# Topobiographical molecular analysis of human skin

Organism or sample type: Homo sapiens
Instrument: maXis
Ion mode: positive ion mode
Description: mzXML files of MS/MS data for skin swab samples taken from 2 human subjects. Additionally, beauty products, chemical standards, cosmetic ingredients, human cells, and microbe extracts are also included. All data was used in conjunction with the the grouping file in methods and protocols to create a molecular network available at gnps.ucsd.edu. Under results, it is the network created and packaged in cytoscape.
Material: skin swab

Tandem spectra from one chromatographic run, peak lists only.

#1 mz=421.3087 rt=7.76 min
171.1383 16
196.1189 15
339.1846 22
339.2850 100
340.2871 33
341.2687 21
365.3210 21
383.3305 48
384.3335 20
405.3652 21

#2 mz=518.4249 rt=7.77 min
125.0974 14
227.1272 45
245.1388 82
309.2794 76
310.2817 31
313.2732 100
314.2770 15
483.3672 44
484.3704 17
503.3883 14

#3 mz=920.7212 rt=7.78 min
247.9316 45
319.9344 40
321.9296 54
339.9406 32
454.9329 33
545.9545 37
563.9656 28
565.9651 50
677.9736 100
789.9872 95

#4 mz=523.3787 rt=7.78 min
125.0987 6
240.1477 6
309.2769 64
310.2853 25
479.3892 21
503.3976 12
507.3882 8
507.4376 10
521.2192 7
521.3439 100

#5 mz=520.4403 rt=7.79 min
227.1301 84
228.1324 25
245.1390 100
246.1422 22
309.2782 75
310.2819 23
313.2731 78
314.2790 25
483.3667 43
484.3692 33

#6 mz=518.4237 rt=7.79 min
227.1271 91
228.1298 10
243.1221 11
245.1380 100
246.1416 16
309.2804 13
313.2729 85
314.2756 16
483.3667 47
484.3714 20

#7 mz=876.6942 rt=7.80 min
231.0902 26
231.1748 26
371.2273 24
552.4125 24
577.4571 25
620.4895 32
859.6379 100
860.6384 58
861.6333 36
873.5795 31

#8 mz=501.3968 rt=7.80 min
125.0952 14
171.0997 12
227.1276 69
228.1322 12
245.1392 97
246.1420 17
313.2725 100
314.2782 15
483.3688 71
484.3708 28

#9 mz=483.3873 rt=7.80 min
117.0728 34
141.1135 37
189.1126 24
227.1256 42
239.2365 33
264.9562 22
453.3392 25
467.3721 25
480.5143 22
481.3523 100

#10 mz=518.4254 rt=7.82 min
227.1288 67
228.1304 23
245.1363 95
246.1429 19
313.2735 54
314.2769 27
481.3517 49
482.3580 36
483.3669 100
484.3715 36

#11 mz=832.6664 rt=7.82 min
117.0921 63
133.0845 100
177.1092 49
212.1776 41
219.1249 41
507.3334 56
521.3404 75
815.6107 90
816.6129 92
830.6033 44

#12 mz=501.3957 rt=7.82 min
227.1277 93
228.1313 24
243.1250 12
245.1367 60
313.2729 58
314.2759 15
481.3549 26
482.3621 15
483.3673 100
484.3698 40

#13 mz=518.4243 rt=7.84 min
125.0946 5
227.1277 59
228.1320 9
239.2357 4
245.1373 30
246.1429 4
313.2726 30
481.3479 5
483.3679 100
484.3728 36

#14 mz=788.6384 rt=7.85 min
133.0872 34
309.1934 16
353.2266 16
357.3361 17
365.1381 29
377.3005 18
381.2940 14
771.5839 100
772.5844 64
773.5895 17

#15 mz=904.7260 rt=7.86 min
171.1000 34
173.1543 100
231.1976 66
275.1628 43
289.2364 33
425.3419 38
495.3566 72
496.3642 62
675.9567 33
887.6682 36

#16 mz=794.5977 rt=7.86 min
133.0892 38
157.9885 39
310.3004 37
365.1346 54
473.2996 37
477.3557 38
790.6188 100
791.5316 49
791.6143 46
792.6025 39

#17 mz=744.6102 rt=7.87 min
133.0864 20
177.1118 19
221.1386 24
309.1909 11
313.3110 15
337.1020 23
503.3044 16
727.5541 100
728.5575 39
729.5645 11

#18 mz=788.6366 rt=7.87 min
133.0875 40
177.1117 32
187.1089 28
244.1761 30
365.1295 47
401.3498 42
449.3235 59
475.3394 45
771.5780 100
785.5826 26

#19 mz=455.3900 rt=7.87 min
123.1164 74
173.1502 97
185.1342 71
221.1380 71
231.1839 100
281.2548 69
300.2854 77
313.2778 83
315.1772 86
323.0511 69

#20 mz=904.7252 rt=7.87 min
113.0253 43
173.1538 65
231.1947 100
291.2179 50
347.2893 69
447.2805 43
495.3718 74
496.3655 57
747.5118 44
887.6508 65

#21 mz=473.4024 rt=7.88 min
199.1324 10
217.1461 30
218.1458 10
239.2334 17
313.2733 47
331.2820 9
439.3501 7
455.3724 100
456.3742 33
457.3723 8

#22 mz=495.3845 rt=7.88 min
127.0774 79
165.1375 100
193.1206 83
197.1421 83
250.1839 79
283.1720 79
354.2264 90
358.2078 100
441.3776 83
459.3817 93

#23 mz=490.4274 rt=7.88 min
97.1002 7
210.8388 6
217.1447 19
236.1621 6
239.2351 9
313.2737 20
331.2840 10
455.3735 100
456.3770 24
457.3798 7

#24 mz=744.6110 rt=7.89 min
133.0878 15
177.1129 18
269.2822 12
337.0999 14
357.3355 15
358.3435 10
503.3125 13
727.5574 100
728.5584 39
742.4934 11

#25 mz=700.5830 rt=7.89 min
177.1091 11
221.1373 14
265.1644 10
313.3107 13
337.1068 10
357.3314 16
401.2291 8
683.5302 100
684.5331 31
685.5311 10

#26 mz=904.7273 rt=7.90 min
173.1532 100
174.1642 37
231.2011 66
343.2440 42
449.3157 43
521.3473 37
551.3943 36
605.4614 39
900.6514 40
902.6247 52

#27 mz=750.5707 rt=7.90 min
173.1501 56
206.1393 47
213.1430 63
231.1929 54
233.1804 56
337.1009 100
365.1335 65
673.4160 49
746.5769 58
747.5764 79

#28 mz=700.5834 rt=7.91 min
133.0867 32
177.1135 16
221.1356 21
309.1888 10
313.3077 16
357.3358 11
459.2775 9
683.5295 100
684.5352 42
685.5386 10

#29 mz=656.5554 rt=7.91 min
133.0864 12
155.1871 9
221.1380 14
265.1632 18
357.3366 10
365.1384 11
415.2485 12
639.4995 100
640.5054 29
641.5131 12

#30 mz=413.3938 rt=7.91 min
95.0848 9
107.0875 18
133.1020 8
159.1162 8
187.1452 8
283.2427 6
395.3665 39
396.3703 14
411.1596 6
411.3612 100
